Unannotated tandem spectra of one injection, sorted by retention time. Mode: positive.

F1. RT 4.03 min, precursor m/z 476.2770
111.124 (10), 112.995 (12), 136.934 (8), 141.977 (15), 148.920 (10), 173.138 (9), 192.986 (8), 195.015 (12), 225.888 (11), 313.277 (36), 331.058 (8), 337.074 (9), 342.961 (9), 343.105 (8), 360.268 (9), 360.312 (8), 400.412 (8), 409.928 (8), 413.275 (9), 415.209 (19), 433.236 (62), 434.238 (15), 452.247 (9), 454.987 (9), 457.302 (8), 473.786 (11), 474.239 (9), 476.273 (100)

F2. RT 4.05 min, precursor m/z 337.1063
99.043 (6), 104.107 (9), 109.002 (6), 117.094 (5), 133.084 (9), 146.996 (6), 164.945 (6), 184.074 (6), 207.096 (12), 233.113 (7), 239.227 (6), 246.048 (6), 252.959 (8), 263.007 (8), 270.939 (7), 275.189 (4), 279.236 (5), 285.825 (7), 317.199 (4), 328.153 (9), 335.107 (7), 337.108 (100)

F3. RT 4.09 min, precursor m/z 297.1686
104.110 (16), 125.000 (28), 136.934 (17), 175.042 (27), 178.057 (19), 179.927 (19), 180.965 (25), 181.037 (18), 184.072 (22), 185.076 (23), 196.028 (19), 196.930 (22), 211.047 (16), 214.935 (28), 221.221 (20), 239.220 (20), 240.103 (36), 240.227 (20), 256.006 (100), 267.787 (16), 276.845 (18), 277.156 (62), 277.292 (19), 286.164 (42), 288.157 (19), 293.151 (17), 294.146 (21), 295.120 (19)

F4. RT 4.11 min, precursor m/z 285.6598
83.088 (27), 104.113 (27), 106.082 (27), 112.994 (24), 118.067 (29), 118.928 (20), 162.946 (45), 184.076 (91), 184.120 (22), 185.075 (37), 192.965 (20), 198.970 (36), 210.970 (33), 217.986 (22), 224.006 (21), 226.131 (23), 227.026 (36), 228.133 (34), 228.981 (83), 240.034 (21), 240.094 (27), 244.267 (43), 246.989 (21), 268.155 (23), 275.936 (34), 276.844 (23), 277.162 (100), 281.807 (22)

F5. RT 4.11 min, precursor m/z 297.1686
104.108 (25), 109.102 (29), 167.049 (30), 170.916 (24), 184.075 (36), 197.134 (30), 207.055 (26), 208.957 (31), 214.947 (74), 235.160 (45), 237.988 (47), 239.237 (68), 240.237 (33), 253.021 (38), 256.003 (86), 262.318 (26), 268.162 (24), 270.967 (27), 274.018 (100), 276.823 (37), 277.158 (87), 279.194 (26), 281.920 (38), 284.871 (38), 285.149 (31), 286.161 (54), 293.151 (27), 294.105 (30)

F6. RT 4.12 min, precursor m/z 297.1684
81.034 (55), 104.108 (63), 111.116 (57), 131.090 (53), 135.003 (63), 167.108 (43), 168.985 (39), 175.051 (59), 179.109 (41), 184.072 (100), 198.933 (41), 199.942 (51), 228.983 (41), 240.104 (88), 252.954 (59), 253.081 (55), 254.144 (61), 254.988 (55), 256.007 (71), 263.984 (39), 273.004 (43), 274.019 (65), 277.155 (90), 279.228 (45), 284.897 (88), 285.144 (63), 292.963 (41), 294.154 (65)

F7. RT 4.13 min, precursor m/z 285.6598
85.101 (56), 86.096 (100), 104.106 (72), 136.930 (60), 139.021 (51), 148.108 (86), 149.001 (58), 166.067 (49), 170.096 (49), 172.957 (47), 173.136 (56), 180.958 (77), 184.078 (44), 212.106 (67), 226.126 (86), 239.244 (53), 246.992 (49), 250.121 (47), 254.959 (49), 254.992 (47), 263.919 (72), 268.157 (47), 268.241 (70), 268.290 (44), 270.179 (51), 277.155 (74), 281.816 (67), 282.163 (70)

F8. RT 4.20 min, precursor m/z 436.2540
97.064 (7), 125.004 (8), 126.023 (37), 131.085 (8), 147.118 (16), 148.006 (30), 149.132 (11), 159.119 (39), 163.149 (12), 171.122 (9), 190.969 (12), 195.116 (7), 199.158 (7), 201.166 (18), 227.182 (10), 229.077 (7), 241.157 (9), 241.875 (9), 252.189 (7), 267.210 (9), 293.226 (7), 311.238 (24), 351.949 (7), 407.085 (9), 415.060 (8), 434.188 (8), 434.235 (33), 436.255 (100)

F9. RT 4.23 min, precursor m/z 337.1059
94.044 (13), 95.090 (10), 135.118 (11), 163.007 (8), 176.939 (7), 183.981 (13), 184.983 (15), 189.099 (6), 211.962 (15), 212.040 (14), 220.186 (14), 221.120 (9), 227.158 (8), 237.148 (7), 243.016 (12), 246.939 (9), 249.192 (6), 249.983 (8), 252.080 (11), 262.922 (9), 274.080 (9), 277.976 (5), 281.248 (15), 299.164 (7), 316.994 (8), 320.270 (8), 335.210 (5), 337.106 (100)

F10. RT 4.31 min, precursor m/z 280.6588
104.107 (100), 124.999 (28), 136.935 (78), 150.041 (18), 154.941 (37), 158.042 (21), 172.951 (43), 177.056 (17), 180.960 (25), 184.078 (56), 190.964 (22), 210.968 (21), 228.978 (23), 240.100 (26), 242.298 (18), 244.029 (21), 258.042 (26), 260.124 (16), 272.157 (17)

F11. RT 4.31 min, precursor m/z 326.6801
83.088 (12), 112.992 (28), 118.919 (6), 131.001 (7), 136.932 (7), 148.989 (6), 149.014 (8), 162.956 (14), 171.029 (6), 177.165 (7), 183.014 (8), 184.076 (9), 190.967 (8), 198.976 (15), 213.168 (10), 214.176 (9), 232.021 (6), 240.034 (7), 257.016 (8), 272.154 (17), 280.767 (9), 280.858 (7), 281.159 (15), 284.342 (7), 290.163 (100), 301.171 (8), 301.676 (10), 325.180 (7)

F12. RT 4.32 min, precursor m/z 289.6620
80.999 (10), 95.086 (14), 97.066 (11), 107.072 (12), 144.994 (11), 149.013 (11), 151.148 (11), 171.101 (14), 182.026 (13), 184.075 (11), 188.148 (13), 196.930 (10), 199.912 (11), 202.156 (11), 214.942 (23), 218.154 (15), 223.059 (11), 229.094 (15), 240.098 (22), 247.244 (11), 255.168 (14), 256.002 (100), 257.013 (26), 267.261 (15), 272.201 (15), 274.021 (27), 274.122 (11), 279.146 (11)

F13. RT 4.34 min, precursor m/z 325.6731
104.106 (38), 161.103 (14), 163.147 (14), 167.043 (22), 180.959 (16), 184.068 (33), 190.053 (13), 198.970 (29), 199.980 (16), 228.985 (22), 240.028 (15), 240.097 (13), 241.120 (18), 243.960 (18), 260.039 (14), 265.273 (15), 266.139 (17), 272.885 (18), 273.141 (13), 278.759 (26), 281.141 (27), 283.080 (15), 289.801 (12), 290.163 (100), 290.980 (16), 292.990 (24), 301.172 (27), 314.028 (15)

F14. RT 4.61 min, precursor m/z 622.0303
104.109 (2), 133.084 (2), 184.080 (3), 203.059 (2), 205.995 (2), 212.920 (2), 230.932 (2), 232.932 (2), 240.991 (2), 283.024 (9), 320.955 (2), 341.292 (2), 349.973 (2), 393.976 (3), 394.018 (2), 413.992 (3), 415.970 (3), 426.999 (2), 477.989 (4), 518.259 (2), 528.351 (2), 540.012 (5), 543.302 (2), 551.569 (2), 558.023 (2), 568.230 (2), 619.364 (2), 622.028 (100)

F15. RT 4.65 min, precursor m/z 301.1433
102.058 (8), 119.066 (8), 123.116 (6), 163.045 (7), 184.071 (7), 198.019 (8), 205.034 (6), 213.019 (7), 223.048 (5), 243.208 (6), 251.006 (8), 254.251 (25), 256.011 (11), 256.994 (6), 257.214 (12), 259.010 (7), 259.879 (13), 259.953 (10), 280.957 (9), 281.237 (11), 282.237 (21), 282.272 (6), 283.258 (6), 284.267 (10), 291.217 (6), 292.946 (6), 296.965 (7), 301.144 (100)

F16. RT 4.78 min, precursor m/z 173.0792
113.099 (9), 122.020 (6), 131.049 (11), 131.981 (10), 151.011 (17), 151.045 (14), 173.081 (100)

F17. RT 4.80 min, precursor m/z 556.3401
91.052 (11), 98.984 (20), 169.103 (12), 170.104 (12), 223.197 (17), 235.123 (11), 263.886 (11), 290.944 (11), 346.184 (20), 350.673 (12), 360.969 (12), 388.087 (13), 410.833 (11), 415.319 (19), 416.075 (26), 433.709 (12), 444.181 (13), 466.147 (15), 480.940 (23), 496.012 (11), 496.889 (14), 498.093 (11), 515.227 (14), 518.047 (14), 535.239 (15), 538.060 (13), 553.348 (23), 556.341 (100)

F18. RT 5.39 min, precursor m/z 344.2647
76.024 (13), 87.021 (12), 95.011 (15), 99.042 (11), 126.087 (16), 158.936 (18), 167.035 (12), 184.954 (13), 192.197 (11), 205.014 (13), 229.077 (13), 234.117 (16), 237.242 (14), 240.269 (33), 248.086 (10), 248.871 (10), 258.122 (16), 268.216 (12), 283.267 (100), 284.267 (21), 290.099 (9), 307.181 (17), 324.273 (10), 325.330 (12), 342.225 (12), 342.285 (13), 342.337 (74), 344.263 (100)

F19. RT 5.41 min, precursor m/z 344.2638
95.020 (8), 109.068 (7), 114.092 (8), 132.965 (6), 151.977 (10), 163.079 (5), 175.964 (6), 201.012 (6), 239.947 (7), 240.273 (18), 252.229 (6), 270.935 (9), 272.049 (5), 274.975 (9), 283.268 (46), 284.271 (12), 285.267 (5), 298.102 (10), 308.081 (6), 310.118 (6), 318.957 (6), 320.981 (7), 324.254 (7), 325.252 (5), 342.201 (5), 342.273 (12), 342.345 (25), 344.263 (100)

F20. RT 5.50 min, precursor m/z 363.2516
131.005 (8), 149.011 (8), 151.004 (12), 241.983 (7), 259.011 (6), 283.935 (6), 293.989 (14), 302.993 (6), 318.932 (8), 322.270 (10), 323.008 (10), 329.658 (7), 332.983 (6), 335.805 (10), 338.816 (7), 338.997 (7), 347.283 (6), 361.124 (9), 363.252 (100)

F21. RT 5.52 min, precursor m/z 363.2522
160.992 (9), 167.028 (9), 169.015 (11), 186.012 (10), 188.995 (9), 199.037 (7), 247.897 (10), 267.268 (11), 283.266 (9), 301.022 (9), 303.227 (8), 305.250 (8), 311.108 (9), 319.011 (9), 319.123 (8), 322.277 (8), 322.902 (11), 322.934 (7), 323.259 (13), 331.208 (14), 341.310 (7), 342.236 (4), 344.180 (17), 347.211 (13), 361.251 (9), 363.250 (100)

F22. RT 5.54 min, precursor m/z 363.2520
126.023 (4), 140.072 (8), 145.107 (6), 193.040 (5), 197.081 (8), 215.028 (9), 220.832 (5), 224.751 (10), 244.885 (4), 245.108 (6), 255.287 (5), 269.961 (7), 292.988 (5), 297.240 (5), 300.045 (9), 305.209 (6), 309.063 (6), 322.278 (4), 338.992 (3), 340.158 (5), 359.250 (3), 361.225 (4), 361.279 (7), 363.251 (100)

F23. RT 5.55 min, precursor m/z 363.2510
100.983 (7), 112.923 (13), 123.116 (12), 133.034 (8), 133.068 (10), 150.031 (14), 205.047 (9), 214.978 (9), 227.985 (15), 234.076 (12), 253.100 (8), 274.823 (7), 278.953 (11), 298.989 (7), 309.288 (10), 322.273 (9), 328.090 (15), 329.942 (8), 333.261 (10), 339.950 (11), 340.078 (12), 340.977 (8), 341.115 (17), 343.242 (10), 349.759 (8), 361.251 (10), 361.278 (8), 363.251 (100)

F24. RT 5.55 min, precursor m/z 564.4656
192.964 (7), 195.022 (7), 244.270 (6), 270.279 (46), 271.287 (13), 277.238 (7), 287.973 (6), 289.964 (6), 313.210 (7), 321.204 (13), 331.174 (6), 340.226 (9), 365.923 (6), 416.446 (6), 426.280 (7), 427.665 (8), 451.999 (9), 482.763 (11), 486.768 (7), 504.243 (7), 515.062 (6), 518.778 (6), 518.876 (9), 526.227 (7), 534.113 (8), 561.321 (7), 561.359 (10), 564.465 (100)

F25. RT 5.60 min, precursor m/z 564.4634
133.071 (11), 135.102 (9), 175.112 (10), 197.987 (6), 224.961 (6), 242.985 (7), 249.144 (7), 265.147 (6), 270.234 (6), 270.280 (23), 288.930 (6), 321.212 (11), 325.993 (5), 328.919 (5), 338.344 (6), 345.844 (6), 356.981 (5), 410.815 (9), 440.026 (9), 455.296 (6), 461.939 (6), 470.040 (7), 489.211 (6), 495.028 (8), 510.509 (5), 527.246 (5), 540.754 (7), 564.470 (100)

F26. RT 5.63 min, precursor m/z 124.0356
80.050 (100), 84.961 (23), 113.965 (25), 124.039 (95)

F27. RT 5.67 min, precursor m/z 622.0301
111.949 (4), 149.103 (4), 155.085 (4), 157.097 (3), 162.969 (3), 192.006 (5), 228.910 (5), 245.944 (4), 267.943 (4), 271.073 (4), 282.287 (3), 284.295 (3), 326.227 (4), 329.957 (5), 349.968 (5), 393.976 (5), 403.082 (4), 444.237 (4), 456.993 (6), 459.403 (4), 497.036 (4), 513.627 (4), 540.009 (8), 555.733 (4), 619.446 (64), 620.382 (9), 620.451 (11), 622.029 (100)

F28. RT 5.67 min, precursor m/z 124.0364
80.050 (75), 84.961 (100), 106.030 (84)

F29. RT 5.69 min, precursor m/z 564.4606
95.065 (3), 110.071 (3), 133.065 (4), 161.018 (3), 175.112 (3), 179.109 (3), 193.111 (5), 193.157 (3), 208.191 (4), 231.043 (3), 242.261 (3), 270.280 (17), 321.206 (15), 379.447 (3), 399.765 (3), 426.671 (3), 429.190 (3), 465.190 (3), 465.279 (3), 477.899 (3), 478.335 (3), 496.025 (3), 504.338 (4), 509.738 (3), 521.993 (3), 547.247 (3), 561.330 (4), 564.462 (100)

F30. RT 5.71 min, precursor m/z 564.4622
88.071 (2), 108.856 (2), 151.011 (2), 175.117 (2), 209.090 (3), 221.120 (5), 266.148 (2), 270.281 (16), 271.285 (4), 283.279 (2), 321.205 (7), 322.208 (2), 349.109 (2), 357.137 (2), 372.277 (2), 373.231 (2), 406.073 (2), 420.943 (2), 430.856 (2), 442.982 (2), 479.324 (2), 482.338 (2), 486.215 (3), 498.147 (3), 498.967 (2), 520.564 (2), 522.526 (2), 564.466 (100)

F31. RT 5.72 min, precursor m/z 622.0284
174.970 (4), 206.968 (3), 225.037 (4), 241.944 (5), 246.904 (5), 264.276 (5), 267.154 (4), 267.943 (4), 274.085 (3), 274.937 (4), 311.202 (3), 331.955 (4), 351.971 (4), 371.971 (5), 382.420 (4), 393.892 (4), 393.975 (4), 397.182 (4), 400.277 (4), 414.958 (3), 477.990 (5), 496.014 (5), 540.015 (5), 573.358 (4), 613.365 (4), 619.447 (48), 620.447 (14), 622.030 (100)

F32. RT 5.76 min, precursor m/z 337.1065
95.089 (7), 143.002 (8), 161.017 (6), 196.065 (8), 241.891 (7), 248.979 (5), 253.091 (8), 264.829 (12), 265.997 (12), 266.107 (11), 266.974 (8), 270.135 (7), 281.152 (7), 290.150 (7), 290.892 (8), 293.014 (4), 296.024 (5), 300.967 (6), 305.215 (14), 307.211 (8), 334.691 (9), 337.104 (100)

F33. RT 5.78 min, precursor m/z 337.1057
139.114 (6), 149.010 (9), 167.025 (12), 171.005 (9), 171.076 (8), 177.114 (9), 195.104 (8), 209.035 (12), 237.035 (6), 250.016 (12), 257.013 (9), 268.986 (15), 275.124 (7), 276.151 (10), 284.937 (5), 294.909 (11), 299.155 (7), 315.023 (6), 317.987 (14), 322.009 (7), 331.224 (4), 335.188 (8), 337.103 (100)

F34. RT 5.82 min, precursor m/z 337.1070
97.028 (5), 103.080 (11), 170.021 (15), 175.977 (8), 190.946 (9), 191.987 (9), 232.999 (15), 270.031 (6), 289.173 (21), 294.962 (9), 327.180 (8), 335.180 (9), 337.107 (100)

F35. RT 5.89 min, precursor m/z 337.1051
83.085 (7), 116.979 (7), 163.076 (9), 178.011 (13), 183.939 (6), 193.132 (7), 216.945 (11), 219.052 (8), 225.090 (8), 228.910 (6), 232.949 (8), 240.968 (13), 277.204 (6), 288.015 (7), 294.940 (8), 315.883 (10), 323.230 (11), 327.174 (13), 327.975 (12), 335.280 (5), 335.312 (8), 337.104 (100)

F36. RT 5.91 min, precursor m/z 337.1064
76.040 (8), 125.025 (10), 149.012 (7), 161.004 (11), 183.045 (12), 186.906 (8), 193.008 (12), 196.025 (20), 199.056 (11), 205.049 (9), 209.117 (10), 210.042 (6), 222.016 (12), 241.057 (6), 242.952 (6), 247.066 (9), 267.026 (9), 268.067 (6), 283.173 (14), 297.954 (11), 301.014 (6), 307.140 (7), 312.047 (11), 316.115 (9), 324.673 (10), 330.054 (11), 335.264 (16), 337.108 (100)

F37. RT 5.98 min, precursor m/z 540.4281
136.060 (4), 167.098 (3), 169.088 (14), 185.808 (3), 194.024 (3), 197.062 (4), 197.086 (3), 270.280 (23), 271.287 (9), 272.287 (3), 296.232 (3), 297.168 (3), 321.978 (3), 355.657 (3), 357.236 (4), 367.075 (4), 381.142 (4), 417.745 (3), 462.993 (3), 469.408 (3), 481.740 (4), 482.497 (3), 498.986 (3), 507.775 (3), 519.001 (4), 522.409 (6), 523.417 (3), 540.426 (100)

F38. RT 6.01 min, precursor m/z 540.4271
83.078 (3), 115.081 (3), 169.086 (24), 208.018 (5), 223.126 (4), 236.008 (4), 256.933 (4), 270.244 (3), 270.281 (41), 271.235 (3), 271.288 (11), 277.295 (4), 331.230 (4), 358.233 (4), 366.983 (4), 371.110 (4), 392.291 (4), 398.339 (4), 420.797 (4), 430.290 (5), 477.716 (4), 479.343 (4), 495.769 (4), 498.499 (8), 505.750 (3), 507.500 (5), 521.414 (4), 540.431 (100)

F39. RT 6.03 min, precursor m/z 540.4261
114.089 (6), 125.060 (4), 131.000 (4), 150.115 (5), 155.106 (4), 167.106 (6), 169.089 (10), 270.284 (52), 271.283 (9), 288.287 (6), 298.910 (6), 313.210 (4), 348.005 (5), 349.284 (4), 384.868 (6), 399.772 (6), 446.788 (4), 447.546 (7), 451.996 (4), 457.829 (6), 465.964 (6), 477.025 (6), 477.773 (5), 496.747 (4), 507.694 (6), 510.001 (5), 519.506 (6), 540.431 (100)

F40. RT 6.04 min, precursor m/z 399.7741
87.102 (13), 163.016 (15), 191.187 (8), 203.057 (11), 204.045 (8), 232.091 (10), 250.982 (7), 258.040 (11), 277.041 (9), 283.261 (9), 299.137 (8), 313.211 (13), 316.295 (11), 318.905 (10), 321.258 (11), 330.162 (10), 331.217 (46), 333.234 (8), 335.187 (7), 339.224 (100), 340.233 (14), 356.307 (8), 357.235 (36), 359.242 (10), 363.080 (11), 374.727 (16), 377.208 (10), 397.303 (8)

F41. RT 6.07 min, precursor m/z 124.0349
80.051 (100), 93.058 (26), 119.918 (21), 124.036 (40)

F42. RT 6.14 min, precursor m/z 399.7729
86.106 (17), 157.962 (17), 172.941 (11), 207.176 (13), 246.954 (12), 257.046 (14), 272.012 (14), 274.921 (25), 296.198 (10), 297.993 (13), 313.212 (22), 320.935 (16), 327.057 (11), 331.222 (79), 339.102 (11), 339.225 (100), 340.222 (13), 352.967 (11), 356.169 (11), 357.187 (11), 357.239 (16), 358.887 (11), 378.136 (11), 383.971 (13), 387.781 (12), 397.353 (11), 397.951 (10), 399.778 (41)

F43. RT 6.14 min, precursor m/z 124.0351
93.028 (100), 100.974 (48)

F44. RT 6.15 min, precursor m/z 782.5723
79.058 (5), 104.054 (5), 129.106 (7), 138.058 (6), 146.982 (12), 184.076 (100), 184.137 (6), 185.084 (5), 193.014 (8), 265.176 (6), 337.991 (5), 372.937 (6), 389.306 (13), 431.683 (7), 539.042 (6), 599.516 (13), 605.450 (7), 629.293 (6), 655.055 (6), 663.835 (5), 707.131 (5), 723.505 (10), 747.499 (7), 779.500 (10), 779.599 (6), 780.043 (6), 780.584 (9), 782.567 (52)

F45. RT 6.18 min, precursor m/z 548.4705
87.046 (3), 104.112 (3), 121.098 (6), 158.011 (3), 184.074 (3), 186.948 (3), 203.143 (4), 219.178 (35), 220.180 (6), 270.211 (3), 270.283 (32), 271.282 (6), 305.209 (3), 332.221 (3), 335.196 (4), 376.950 (3), 415.003 (3), 424.978 (3), 435.135 (4), 456.911 (3), 464.363 (3), 487.187 (3), 487.792 (3), 492.410 (3), 524.073 (3), 537.039 (3), 545.092 (3), 548.467 (100)

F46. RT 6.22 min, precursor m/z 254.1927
133.087 (5), 133.099 (6), 135.121 (4), 143.116 (7), 162.128 (23), 175.150 (7), 177.150 (10), 178.146 (5), 178.162 (8), 187.986 (6), 190.000 (4), 194.821 (4), 195.005 (5), 208.993 (6), 210.129 (6), 210.858 (3), 212.998 (5), 219.215 (4), 220.213 (4), 225.147 (11), 228.099 (11), 235.141 (12), 237.230 (6), 243.888 (6), 247.973 (5), 254.193 (100)

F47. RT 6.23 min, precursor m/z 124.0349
84.961 (55), 124.037 (100)

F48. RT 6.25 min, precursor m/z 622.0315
188.013 (4), 191.959 (3), 234.980 (4), 251.137 (3), 254.932 (3), 274.098 (4), 289.953 (3), 329.396 (3), 338.108 (4), 351.965 (4), 361.257 (3), 373.962 (4), 393.975 (4), 411.980 (5), 415.977 (4), 429.315 (3), 455.176 (3), 455.988 (3), 461.773 (3), 477.993 (10), 521.216 (3), 528.098 (3), 540.005 (12), 557.989 (4), 573.366 (3), 577.885 (5), 619.360 (9), 622.029 (100)

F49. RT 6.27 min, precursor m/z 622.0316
111.124 (6), 125.994 (4), 135.027 (4), 149.950 (5), 167.036 (4), 176.997 (4), 186.963 (4), 223.148 (5), 229.922 (5), 244.925 (6), 245.909 (5), 245.939 (13), 247.936 (6), 289.948 (5), 343.199 (4), 384.250 (4), 385.990 (5), 398.970 (4), 408.871 (7), 413.984 (4), 477.980 (10), 478.322 (4), 540.023 (7), 558.013 (9), 559.012 (5), 591.827 (4), 619.365 (4), 622.027 (100)

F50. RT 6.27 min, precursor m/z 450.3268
92.098 (4), 120.013 (5), 121.098 (5), 138.023 (76), 139.025 (5), 180.032 (3), 185.020 (5), 198.046 (11), 232.821 (3), 247.086 (3), 314.855 (4), 355.871 (4), 359.048 (4), 361.235 (3), 366.111 (3), 374.224 (3), 395.062 (4), 395.100 (3), 399.773 (3), 402.476 (3), 420.463 (5), 433.236 (3), 433.291 (3), 447.292 (6), 447.815 (3), 448.121 (4), 448.171 (3), 450.327 (100)

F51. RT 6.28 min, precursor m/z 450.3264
120.012 (7), 134.933 (3), 138.025 (100), 139.021 (6), 140.020 (4), 156.992 (4), 180.037 (3), 181.033 (3), 184.944 (5), 198.043 (16), 200.042 (3), 221.199 (4), 228.992 (3), 262.923 (4), 272.007 (4), 286.133 (3), 311.183 (3), 312.995 (4), 315.096 (3), 331.214 (3), 333.217 (3), 355.224 (3), 363.811 (4), 408.487 (4), 427.831 (3), 428.998 (3), 447.308 (4), 450.328 (84)

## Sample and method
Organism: Mus musculus
MS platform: Bruker impact HD (Q-TOF)
Preparation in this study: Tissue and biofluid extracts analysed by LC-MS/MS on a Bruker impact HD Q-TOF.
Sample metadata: material: fetal brain; treatment: saline (vehicle control); time: embryonic day 17.5
Title: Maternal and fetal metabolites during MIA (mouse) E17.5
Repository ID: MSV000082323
